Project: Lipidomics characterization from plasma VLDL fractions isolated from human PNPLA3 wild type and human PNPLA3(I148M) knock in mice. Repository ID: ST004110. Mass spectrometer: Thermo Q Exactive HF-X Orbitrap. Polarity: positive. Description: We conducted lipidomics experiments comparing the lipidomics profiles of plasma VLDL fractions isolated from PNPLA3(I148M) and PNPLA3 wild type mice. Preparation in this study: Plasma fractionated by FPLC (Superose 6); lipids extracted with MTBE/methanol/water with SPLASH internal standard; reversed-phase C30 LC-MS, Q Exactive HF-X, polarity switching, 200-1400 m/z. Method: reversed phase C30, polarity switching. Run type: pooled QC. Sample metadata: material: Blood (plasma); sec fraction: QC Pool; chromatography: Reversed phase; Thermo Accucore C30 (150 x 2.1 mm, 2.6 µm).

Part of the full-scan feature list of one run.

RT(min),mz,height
12.80,793.558,2.3e5
12.80,928.591,2.0e5
12.80,849.540,2.5e5
12.80,803.610,2.4e5
12.81,796.525,6.4e5
12.81,777.541,5.6e5
12.81,758.968,3.9e5
12.81,896.607,3.4e5
12.81,651.566,3.4e5
12.81,706.593,2.8e5
12.81,259.140,2.5e5
12.81,665.601,2.4e5
12.81,344.227,2.4e5
12.82,1148.841,5.1e5
12.82,1159.832,4.6e5
12.82,225.082,3.9e5
12.82,910.509,2.2e5
12.83,301.162,2.0e5
12.84,705.589,5.5e5
12.84,758.418,2.8e5
12.84,917.533,2.0e5
12.84,456.790,1.9e5
12.84,550.538,1.9e5
12.85,875.755,2.3e5
12.85,310.235,2.2e5
12.85,703.539,2.1e5
12.85,237.096,2.0e5
12.86,225.076,2.0e5
12.86,415.211,1.9e5
12.86,759.221,1.8e5
12.87,301.487,1.9e5
12.88,524.604,3.8e5
12.88,758.221,2.2e5
12.89,350.266,2.0e5
12.90,700.639,1.9e5
12.90,229.154,1.8e5
12.91,725.687,3.2e5
12.91,508.491,1.8e5
12.91,737.546,1.8e5
12.92,709.612,6.9e5
